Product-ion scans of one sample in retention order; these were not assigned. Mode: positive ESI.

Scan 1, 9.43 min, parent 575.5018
195.0684 14; 202.1248 18; 225.9974 12; 241.1385 11; 245.1904 15;
248.0866 14; 249.0864 10; 257.0204 11; 263.2338 9; 275.1608 12;
281.1732 19; 295.1195 18; 299.2205 53; 300.2238 26; 309.3019 9;
310.2107 13; 321.2020 18; 359.2441 12; 378.2073 13; 385.2748 11;
391.2929 12; 435.2663 12; 461.2925 29; 461.3195 19; 462.3073 33;
465.2418 14; 466.2441 12; 467.2929 10; 514.3925 9; 521.3057 16;
523.3336 11; 554.4320 10; 559.3011 10; 572.5944 9; 573.4298 100;
573.4766 26

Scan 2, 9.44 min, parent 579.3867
169.0819 4; 175.1542 7; 213.0828 4; 243.1704 4; 254.1784 4;
261.1660 5; 264.2404 6; 269.2320 3; 271.1168 5; 272.6960 3;
273.2009 6; 281.1727 24; 282.1713 6; 299.2276 4; 299.2593 4;
300.2240 3; 305.2419 4; 321.2009 8; 368.3551 6; 393.2829 6;
405.1905 4; 413.2653 4; 414.3100 5; 421.3574 4; 439.2337 5;
465.2535 4; 467.2527 17; 470.2984 6; 478.3267 3; 505.3262 4;
523.3198 5; 524.3258 4; 577.3740 17; 577.4111 7; 577.5511 8;
579.3859 100

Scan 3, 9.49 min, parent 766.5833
184.0727 24; 236.1531 11; 238.1498 8; 283.1180 14; 284.1265 6;
293.1745 6; 355.0580 8; 456.3726 15; 474.3767 35; 475.3734 7;
481.3765 6; 482.3814 12; 483.3854 6; 498.3747 17; 499.3870 32;
500.3857 26; 501.3922 12; 502.3953 16; 528.3527 6; 575.5106 6;
576.5082 10; 578.5246 6; 601.5145 6; 703.4761 6; 705.4468 8;
732.5857 27; 733.5768 11; 734.5963 16; 735.5907 6; 748.5697 39;
749.5721 21; 750.5909 14; 762.6243 89; 763.6215 100; 764.4937 10;
764.6329 96

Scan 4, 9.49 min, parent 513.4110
173.1366 6; 223.0949 4; 281.0257 4; 289.0935 3; 309.2604 3;
311.1607 4; 318.2191 5; 337.0076 4; 359.2624 4; 365.3634 3;
368.3414 5; 409.4384 3; 420.3089 3; 448.2294 6; 471.2673 5;
495.4558 2; 511.2847 3; 511.3599 10; 513.4135 100

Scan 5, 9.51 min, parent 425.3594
166.0991 2; 167.9883 1; 173.1307 3; 205.1907 4; 225.1017 2;
231.0992 3; 255.2326 3; 258.1212 3; 265.1507 4; 271.2077 4;
294.2359 4; 299.1139 4; 299.1621 5; 314.1834 10; 315.1904 5;
342.3198 2; 346.9946 2; 355.2241 3; 356.2361 2; 366.0524 3;
367.2890 3; 370.2502 10; 383.1975 4; 425.3612 100

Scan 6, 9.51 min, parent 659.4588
210.1217 6; 220.1298 5; 223.1433 20; 223.1868 7; 238.0773 6;
251.2344 5; 269.1464 14; 287.1574 5; 291.2032 5; 306.2036 11;
325.1253 5; 332.1813 5; 335.1868 5; 347.2198 5; 374.2386 6;
381.2737 6; 417.2717 15; 445.2700 12; 446.2476 7; 465.3602 6;
473.3120 7; 487.3097 6; 487.3506 5; 493.3924 7; 547.3348 18;
548.3423 6; 561.4931 6; 569.8690 8; 577.4600 8; 577.5326 5;
599.4410 28; 600.4426 10; 655.5590 5; 656.5327 5; 657.4126 5;
659.4642 100

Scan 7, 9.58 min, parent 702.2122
223.0637 30; 224.0647 7; 225.0418 20; 226.0402 3; 227.0212 5;
266.9986 7; 267.9981 3; 268.9759 5; 281.0500 12; 283.0389 3;
285.0108 26; 286.0092 4; 287.0039 5; 297.0800 3; 298.0813 3;
299.0625 45; 300.0632 9; 301.0582 6; 303.0207 8; 341.0172 16;
342.0232 5; 344.9733 3; 355.0691 100; 356.0712 28; 357.0693 17;
359.0281 49; 360.0301 15; 361.0232 9; 371.1026 8; 372.1004 4;
373.0798 11; 374.0811 3; 429.0902 15; 430.0886 10; 431.0840 6;
563.5006 14

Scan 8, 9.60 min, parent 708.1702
223.0649 8; 224.0629 5; 225.0587 4; 226.0481 7; 227.0380 8;
285.0092 8; 287.0104 6; 288.0035 4; 299.0668 8; 300.0572 6;
302.0610 5; 339.2783 4; 355.0732 9; 356.0736 16; 357.0702 16;
358.0647 15; 359.0249 5; 359.0601 10; 360.0280 11; 361.0335 10;
363.0381 4; 372.0975 4; 375.0732 5; 431.0923 4; 432.0872 4;
446.3476 11; 470.3408 5; 474.3747 11; 498.3755 7; 563.4910 4;
564.5035 8; 565.5147 6; 589.5115 5; 599.5000 4; 706.5634 4;
708.1683 100

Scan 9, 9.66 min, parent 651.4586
207.0634 13; 209.1305 9; 233.1281 10; 233.2359 10; 261.2186 10;
266.3217 20; 267.2303 16; 289.1396 10; 301.2912 10; 306.1298 10;
309.0886 17; 318.2460 25; 319.2300 18; 331.1079 11; 335.2574 14;
369.2625 13; 373.2346 23; 375.1302 21; 383.0227 17; 408.2177 13;
494.3507 12; 498.3905 15; 528.4080 13; 531.3163 12; 538.3445 10;
539.3448 15; 543.3321 10; 550.4880 24; 592.4572 11; 613.3246 12;
613.4733 31; 621.5878 14; 630.4354 20; 648.3711 13; 649.4481 29;
651.4554 100

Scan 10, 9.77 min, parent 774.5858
184.0725 32; 197.1125 7; 235.1442 7; 273.2239 5; 334.1615 13;
335.1724 7; 342.1906 5; 390.2232 6; 480.3618 7; 483.3027 5;
496.3635 13; 497.3660 7; 498.3758 16; 500.3906 8; 512.3587 6;
575.4943 7; 589.5094 5; 593.4543 25; 594.4603 5; 599.5048 6;
603.5349 7; 687.5106 8; 712.4769 8; 714.4786 8; 717.4655 9;
717.5036 5; 756.5821 5; 757.5857 6; 758.5905 62; 759.6010 26;
760.5961 5; 771.6640 5; 772.4982 20; 772.6002 7; 772.6455 6;
774.5916 100

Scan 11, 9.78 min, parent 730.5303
180.1487 18; 184.0723 23; 203.1831 16; 205.1207 16; 224.0188 16;
233.0885 21; 235.0901 21; 236.1472 21; 312.2516 17; 337.1113 19;
338.2859 19; 341.0336 17; 378.1962 15; 451.3065 15; 456.3556 21;
470.3459 25; 472.3610 40; 474.3840 54; 496.3758 27; 498.3837 50;
537.4861 14; 546.4723 16; 586.4924 22; 589.5239 100; 590.5243 26;
599.5022 79; 600.4968 42; 621.4048 16; 647.4540 18; 679.2727 15;
686.4673 17; 727.6250 18; 727.9850 19; 728.4807 37; 728.6157 20;
730.5321 64

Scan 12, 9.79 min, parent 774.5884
184.0741 15; 195.0067 5; 236.1483 7; 433.3197 5; 447.2816 5;
480.3680 5; 480.3952 5; 496.3663 15; 497.3656 6; 498.3741 9;
499.3812 7; 502.4069 5; 512.3546 11; 513.3602 8; 515.3707 5;
547.3667 6; 571.4739 5; 576.5157 5; 593.4566 5; 598.4849 5;
603.3600 5; 603.4343 7; 685.5068 5; 696.5005 5; 714.5008 8;
717.4518 6; 755.4903 7; 756.5955 8; 757.5855 5; 758.5951 62;
759.5872 33; 760.6003 9; 771.5317 7; 772.4952 16; 772.5574 5;
774.5909 100

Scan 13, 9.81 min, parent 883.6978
182.1901 5; 189.1585 6; 201.0505 5; 218.1093 5; 229.1967 6;
231.1293 6; 231.1725 5; 277.2164 7; 293.2113 11; 294.2346 6;
304.1390 5; 305.0020 7; 314.1856 5; 333.1944 5; 341.1997 5;
361.1972 6; 393.1517 5; 518.3214 5; 536.3427 5; 543.2013 5;
552.5172 6; 562.5034 6; 577.5205 6; 578.5255 6; 587.4083 6;
589.4839 7; 601.2466 7; 605.4918 6; 606.4734 16; 629.4840 10;
820.6785 5; 880.5617 5; 881.4852 5; 881.5754 10; 881.7529 5;
883.7028 100

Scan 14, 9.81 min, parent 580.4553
177.1616 20; 190.1186 41; 191.1270 49; 193.0138 28; 208.1371 26;
218.1178 42; 223.1236 21; 236.1268 47; 237.1288 50; 237.1764 21;
238.1324 17; 263.1199 37; 264.1248 100; 265.1287 22; 280.2615 21;
282.1328 22; 283.1381 31; 295.1974 26; 307.1167 21; 326.1200 21;
337.2172 24; 340.2543 17; 355.0620 17; 357.3051 22; 369.3434 17;
408.9113 25; 409.4627 29; 413.2985 33; 420.3926 23; 436.4792 34;
470.2403 29; 473.4413 24; 532.4777 20; 545.5595 23; 564.4771 26;
576.4407 20

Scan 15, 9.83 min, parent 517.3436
233.1180 3; 235.1677 5; 236.1401 3; 251.0470 42; 252.0488 3;
281.0450 4; 307.1111 77; 308.1228 9; 308.3104 3; 363.1716 100;
364.1715 12; 365.1781 5; 381.1803 5; 383.2874 3; 385.1938 3;
404.2861 2; 419.2296 8; 421.2354 2; 447.4020 2; 459.4191 2;
461.3645 2; 486.3726 2; 499.2603 2; 501.3008 4; 514.3352 2;
515.3042 2; 515.3554 6

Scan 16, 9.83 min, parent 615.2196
167.9971 20; 168.0302 9; 169.0037 8; 191.1089 10; 194.1525 10;
204.0506 7; 215.1089 8; 219.2065 7; 221.0436 12; 223.0575 8;
241.0824 8; 246.2310 7; 258.1888 8; 263.2344 11; 266.2108 8;
299.0637 15; 301.0598 18; 321.2781 7; 329.2365 8; 332.9578 8;
335.2595 12; 339.2927 7; 346.1183 7; 351.2553 7; 356.0647 10;
370.2966 10; 385.3647 7; 391.3480 6; 448.2323 100; 449.2388 41;
450.2289 20; 502.4080 8; 504.4166 8; 571.1793 8; 611.9131 13;
613.5541 8

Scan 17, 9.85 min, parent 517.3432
219.0651 7; 228.8902 3; 241.0906 6; 251.0457 31; 252.1735 5;
253.0348 7; 273.1783 6; 276.1265 7; 281.3140 6; 295.1213 8;
297.2543 8; 301.1673 5; 307.1108 79; 308.1133 11; 325.1222 3;
349.1172 8; 363.1698 100; 364.1803 9; 365.1757 5; 366.1783 9;
407.2365 23; 415.1441 5; 419.2187 2; 419.2632 9; 426.2977 6;
436.4795 6; 450.3212 2; 482.2123 5; 501.3123 5; 514.2945 5;
514.5142 5; 515.3481 7; 517.3441 6

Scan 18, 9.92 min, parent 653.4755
191.1059 5; 194.0782 5; 219.1771 7; 236.1269 7; 249.1448 7;
252.1956 6; 261.2197 6; 265.1790 6; 273.9579 8; 280.1898 5;
301.2315 5; 301.2967 6; 308.1871 6; 309.1916 6; 315.1991 9;
317.2129 13; 318.2182 10; 335.2509 7; 336.2683 8; 337.2690 17;
338.2778 17; 339.2824 6; 350.1975 6; 352.2541 7; 354.3383 7;
373.2352 8; 409.2001 5; 479.3146 8; 486.3101 5; 598.5027 6;
601.5585 5; 615.4996 7; 620.6288 5; 636.0130 5; 650.4598 8;
653.4765 100

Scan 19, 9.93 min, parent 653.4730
173.1362 10; 183.1128 10; 187.1526 7; 189.1655 8; 225.0875 8;
239.2400 8; 251.1910 9; 253.1950 9; 261.2124 9; 262.2176 10;
271.2426 7; 275.2340 12; 278.1371 8; 301.2149 11; 318.2439 20;
320.2308 8; 329.1679 7; 335.2562 12; 337.2802 28; 338.2816 8;
339.2885 9; 343.1741 8; 352.2526 8; 385.2099 9; 394.2170 8;
407.2826 9; 436.2603 8; 465.3075 8; 540.3696 9; 598.4904 12;
615.5023 11; 616.5217 7; 628.3746 12; 650.4751 10; 651.4575 9;
653.4716 100

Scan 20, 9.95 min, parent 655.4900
188.0797 11; 203.1771 11; 208.1332 9; 264.2345 9; 269.9458 7;
270.1100 7; 288.2363 7; 295.1284 5; 308.3116 9; 313.2730 11;
317.2155 8; 335.2586 7; 336.2548 6; 337.2707 11; 345.3246 9;
375.2487 7; 396.4242 9; 425.3011 9; 425.3948 3; 441.2522 8;
445.4502 3; 456.3051 4; 489.4268 6; 496.4022 5; 537.5673 7;
562.4779 5; 596.3340 5; 618.5791 3; 634.6151 3; 641.6062 6;
652.4755 6; 652.6328 10; 653.3892 5; 653.4717 58; 653.6767 5;
655.4858 100

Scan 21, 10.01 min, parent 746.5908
173.1357 7; 176.1279 5; 221.0831 6; 237.1423 5; 275.0889 4;
281.0499 5; 293.2112 5; 297.2192 6; 299.0623 8; 301.0651 7;
333.1279 4; 335.1961 5; 359.2229 5; 362.0218 5; 449.2139 4;
466.3516 6; 474.3809 20; 480.3736 7; 482.3450 7; 484.3573 30;
485.3644 13; 486.3800 16; 488.4019 8; 492.3201 5; 493.3195 5;
493.3844 5; 498.3760 28; 499.3796 8; 510.3537 6; 629.5334 7;
637.3649 6; 658.5053 5; 732.5742 29; 733.5711 5; 744.1749 5;
746.5933 100

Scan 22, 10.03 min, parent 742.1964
225.0423 10; 227.0397 7; 236.1423 10; 239.0552 7; 241.0769 8;
281.0474 17; 299.0627 23; 300.0600 13; 301.0585 5; 328.9806 6;
337.2744 6; 341.0153 7; 344.9715 8; 355.0706 8; 359.0284 26;
360.0306 5; 415.0384 12; 416.0424 7; 456.3591 6; 474.3757 28;
475.3813 20; 477.3824 6; 482.3781 7; 483.3748 9; 499.3745 5;
500.3880 20; 501.3890 6; 598.4835 6; 599.5234 6; 600.5037 7;
603.5341 13; 737.6083 13; 738.6223 100; 738.7092 6; 739.6257 71;
740.6273 20

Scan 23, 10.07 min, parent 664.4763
216.1389 7; 219.2151 7; 257.2477 8; 260.0761 7; 260.1320 7;
293.1880 7; 293.2162 7; 298.2813 9; 303.2314 12; 324.1399 12;
334.2043 7; 336.2153 8; 351.1873 7; 380.2048 9; 436.2828 8;
440.2245 16; 492.3412 16; 493.3195 9; 495.2868 11; 497.2380 16;
500.1817 7; 510.3727 7; 538.2594 7; 550.3716 24; 552.3519 75;
553.3573 19; 563.5183 8; 564.5095 7; 604.4611 14; 608.4181 7;
628.8954 7; 661.4877 13; 661.6436 8; 662.4974 57; 662.6597 10;
664.4808 100

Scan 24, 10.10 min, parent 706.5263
227.0400 6; 240.1612 5; 250.1522 5; 282.2730 9; 301.0614 5;
327.2428 5; 333.2438 5; 334.1283 5; 357.0682 6; 360.0330 15;
405.3501 5; 418.2667 6; 423.3661 5; 446.3455 5; 449.3630 7;
454.1972 6; 470.3461 10; 482.2701 17; 488.4229 5; 498.3737 11;
540.5965 6; 563.5019 11; 564.5020 11; 565.5105 6; 576.4995 8;
594.3920 45; 595.4054 8; 596.4001 13; 597.4865 6; 602.2380 5;
611.4675 5; 660.5093 5; 664.5524 6; 703.5753 7; 704.4612 7;
706.5202 100

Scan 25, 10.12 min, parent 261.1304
184.0979 29; 244.0618 10; 244.1071 10; 261.1323 100

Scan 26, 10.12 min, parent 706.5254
203.1785 15; 208.1149 14; 248.2411 20; 257.2310 15; 261.2224 15;
267.2002 17; 282.2250 16; 302.0586 15; 316.1134 14; 341.0098 14;
373.2765 18; 377.3156 15; 428.3324 14; 439.2761 15; 446.3444 49;
464.2882 16; 482.2710 57; 489.2989 16; 498.4153 16; 548.3788 15;
550.3969 17; 563.4963 64; 564.5111 20; 574.4952 15; 575.4967 27;
589.5084 19; 594.3956 33; 595.4017 32; 597.4833 27; 646.4678 21;
648.4681 14; 675.4585 18; 702.5168 23; 702.8011 17; 703.4359 18;
706.5259 100

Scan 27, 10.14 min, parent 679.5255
207.1488 13; 231.2266 11; 263.1121 15; 264.2430 13; 275.1010 16;
279.1332 24; 288.0867 17; 297.2769 19; 301.2947 17; 307.1958 19;
335.1987 53; 347.2272 18; 353.2064 20; 391.2566 100; 392.2656 19;
409.2738 44; 409.4792 19; 409.9465 11; 419.4279 12; 437.3267 15;
465.3316 46; 477.2281 12; 483.3365 25; 484.3452 13; 521.3915 46;
551.4783 14; 552.1937 15; 563.4998 27; 564.5003 21; 567.3936 14;
577.4401 20; 595.4622 36; 610.5182 12; 613.5386 13; 676.4197 13;
677.4869 16

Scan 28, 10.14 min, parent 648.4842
176.0142 17; 177.0923 29; 178.0832 16; 184.0756 18; 193.1274 16;
194.1258 31; 198.0433 19; 219.1789 27; 245.1118 21; 245.1351 19;
259.2072 18; 263.1295 20; 265.1781 40; 266.1777 21; 269.1861 20;
276.1565 35; 279.2350 33; 286.1402 84; 309.2000 24; 322.1654 32;
335.2599 25; 338.2441 22; 351.1654 18; 360.2242 23; 378.2246 100;
379.2240 33; 406.2200 34; 449.3175 22; 467.4165 19; 469.3425 26;
490.3571 21; 559.3930 21; 613.4836 17; 615.4967 17; 646.5892 35;
648.4857 49

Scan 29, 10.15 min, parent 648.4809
173.1873 12; 174.0979 12; 177.0904 64; 190.1225 24; 193.1198 10;
219.1777 10; 226.1180 13; 258.1545 11; 265.1750 31; 272.1413 10;
275.2029 13; 277.1703 11; 286.1433 41; 304.1573 47; 322.1633 35;
337.2305 16; 337.2836 13; 338.2354 10; 340.2851 10; 350.1616 11;
351.3064 10; 353.2729 16; 378.2270 100; 389.2174 10; 389.2902 13;
406.2177 24; 426.2639 10; 430.1990 9; 434.2804 13; 469.3456 10;
470.3471 11; 490.3809 11; 518.3409 11; 645.4490 24; 646.5295 11;
646.6301 10

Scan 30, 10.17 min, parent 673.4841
217.1931 13; 238.1166 12; 239.2402 11; 245.2217 13; 252.2430 12;
276.2081 10; 303.1486 10; 307.1500 11; 313.2685 11; 318.2494 12;
331.1278 39; 387.1927 32; 392.2794 9; 420.2780 9; 504.3596 9;
533.3317 12; 544.3746 10; 545.4587 9; 573.4443 11; 575.5048 100;
576.5243 14; 577.5098 9; 585.4021 27; 586.4104 35; 603.2925 9;
615.4758 9; 616.8150 9; 618.4305 9; 629.4695 9; 669.9706 11;
670.4756 36; 670.5307 11; 671.0087 11; 671.4844 26; 671.5933 12;
673.4852 24

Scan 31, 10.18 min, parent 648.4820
177.0879 13; 190.1256 31; 193.1155 10; 216.1464 12; 226.1187 12;
228.1118 10; 233.1916 11; 240.1374 17; 245.1171 41; 258.1488 12;
264.1329 10; 286.1431 100; 287.1458 34; 291.1873 11; 292.1882 10;
304.1598 41; 322.1646 44; 323.1666 27; 332.2225 26; 337.2419 11;
350.1570 46; 360.2139 16; 378.2234 83; 379.2296 16; 406.2194 66;
407.2348 12; 434.2946 34; 435.2905 10; 462.2860 20; 469.3341 10;
490.3430 31; 536.3563 14; 620.2982 10; 646.4966 14; 646.6348 19;
648.4786 16

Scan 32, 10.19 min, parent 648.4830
175.1132 20; 179.0867 15; 190.1281 42; 192.1269 14; 201.1236 15;
207.1414 13; 226.1313 20; 228.0937 18; 229.1239 20; 239.0743 16;
265.1790 18; 268.1523 19; 276.0855 18; 286.1440 83; 287.1500 28;
297.0371 13; 304.1512 55; 306.1543 15; 322.1632 39; 332.2257 27;
337.2709 14; 351.1504 20; 360.2148 22; 378.2277 100; 379.2270 20;
382.2020 14; 406.2268 61; 434.2945 13; 462.2841 21; 490.3533 39;
537.3563 14; 585.5835 19; 629.4717 14; 645.5721 15; 646.4011 20;
648.4846 52

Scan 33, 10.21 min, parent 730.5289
221.0790 10; 236.1521 4; 237.0808 7; 239.0915 14; 255.0835 8;
257.1052 6; 261.1401 4; 281.1130 4; 282.1138 4; 305.1798 4;
312.2299 4; 337.2691 5; 346.2278 4; 390.2968 4; 470.3461 7;
471.3732 5; 474.3759 10; 478.3475 4; 490.3538 4; 496.3623 11;
498.3629 5; 555.4108 4; 577.5212 4; 589.5186 7; 590.5173 5;
591.7228 4; 599.5095 10; 599.6019 4; 600.5057 7; 616.3918 5;
618.4197 7; 631.5579 5; 667.5246 7; 727.5366 5; 728.5054 19;
730.5197 100

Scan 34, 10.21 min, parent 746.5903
177.1104 6; 228.0904 9; 236.1562 5; 237.1508 6; 239.2373 14;
241.0679 11; 243.0989 5; 263.1992 6; 299.0994 9; 306.2308 5;
466.3658 5; 474.3779 8; 480.3955 6; 482.3441 5; 484.3631 32;
486.3761 5; 493.3262 7; 498.3762 17; 498.4779 7; 498.6620 7;
499.3792 16; 510.3342 6; 512.3679 10; 554.3928 8; 575.4961 10;
586.4144 6; 601.5286 7; 631.5812 5; 666.5237 10; 667.5280 5;
688.5106 29; 689.5091 10; 732.5818 11; 743.5261 9; 744.5847 10;
746.5952 100

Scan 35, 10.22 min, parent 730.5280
193.0872 6; 207.1058 3; 228.2047 4; 237.0715 4; 239.0948 8;
246.1484 5; 252.2527 4; 257.1009 6; 279.0864 4; 290.1346 6;
299.2655 3; 301.2635 3; 313.2767 5; 323.2238 4; 337.2685 4;
340.2267 3; 341.2143 5; 343.2143 3; 374.2360 4; 382.1943 3;
452.3383 4; 463.2397 4; 474.3792 12; 498.2856 4; 515.3743 4;
575.4954 4; 589.5247 7; 591.5332 4; 599.5027 11; 600.5157 7;
618.3991 9; 631.5633 7; 666.5344 4; 673.4578 4; 728.5064 17;
730.5208 100

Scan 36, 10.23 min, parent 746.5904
195.0746 5; 235.1456 5; 236.1505 8; 237.1570 5; 239.0945 5;
294.2841 5; 295.0947 4; 323.2044 7; 327.2320 5; 340.2091 15;
355.2191 4; 453.3553 6; 460.8027 5; 466.3537 5; 475.3773 5;
484.3594 34; 485.3523 5; 486.3885 7; 489.3628 5; 498.3835 27;
499.3783 12; 517.4218 5; 531.3770 5; 542.3986 5; 575.5213 6;
600.5031 6; 659.4962 5; 666.5445 16; 668.5516 5; 688.5116 32;
689.5280 10; 732.5736 5; 732.6101 5; 743.5310 5; 744.5814 15;
746.5961 100

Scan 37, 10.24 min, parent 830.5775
169.1037 3; 184.0754 3; 195.0639 4; 199.0746 3; 243.1056 3;
243.1380 3; 261.1417 3; 263.2404 3; 272.1597 3; 279.1196 3;
288.1571 3; 317.1486 5; 334.1675 8; 335.1651 5; 336.1695 4;
358.1648 4; 360.0275 3; 369.2208 3; 383.2405 3; 575.5085 4;
603.5407 5; 630.4647 3; 633.5604 3; 658.4188 5; 718.4430 5;
718.4796 3; 753.5821 3; 770.5536 10; 771.5489 5; 774.5976 3;
814.5259 4; 815.4887 3; 827.6618 4; 828.5510 8; 828.7460 5;
830.5729 100

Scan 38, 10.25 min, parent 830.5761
171.0832 4; 191.1079 3; 219.1324 4; 255.1158 4; 268.1261 3;
295.1150 4; 332.1418 3; 334.1683 13; 335.1426 3; 335.1755 4;
349.2541 3; 352.1696 3; 353.1877 4; 368.2457 3; 410.0946 3;
428.3636 3; 438.3533 3; 446.2705 3; 467.4184 4; 503.4060 3;
519.3613 3; 572.4636 3; 575.5032 4; 580.2927 3; 626.9930 4;
640.4717 3; 658.4099 3; 718.4804 5; 742.5364 4; 770.5563 16;
771.5541 4; 781.5309 3; 827.5965 7; 828.5640 16; 828.6245 8;
830.5731 100

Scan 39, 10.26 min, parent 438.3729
177.0132 4; 181.0739 13; 182.0979 32; 184.1695 15; 193.0534 11;
209.1128 9; 222.1245 12; 223.1296 12; 245.2252 7; 289.0495 6;
292.1987 20; 293.2084 7; 294.2195 100; 295.2289 63; 297.2642 4;
298.3070 10; 380.4156 8; 393.4568 14; 394.3570 10; 435.3531 7

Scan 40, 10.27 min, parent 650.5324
183.1135 18; 211.1134 23; 221.1507 27; 221.2317 17; 226.1267 29;
241.1945 17; 245.1236 26; 247.1532 16; 249.2210 24; 259.1731 18;
259.2046 28; 265.2484 17; 271.0948 17; 277.2141 100; 286.1425 90;
304.1500 26; 339.2901 91; 351.2548 87; 374.2247 16; 379.2310 21;
388.2844 17; 408.2505 22; 413.0367 16; 462.3694 17; 475.3006 27;
490.3526 23; 536.3315 32; 537.2758 23; 587.4232 24; 588.4415 18;
615.4941 96; 616.4924 24; 647.4432 38; 648.4512 54; 648.5322 20;
648.6301 29

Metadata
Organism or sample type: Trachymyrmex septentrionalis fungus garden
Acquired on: maXis
Sample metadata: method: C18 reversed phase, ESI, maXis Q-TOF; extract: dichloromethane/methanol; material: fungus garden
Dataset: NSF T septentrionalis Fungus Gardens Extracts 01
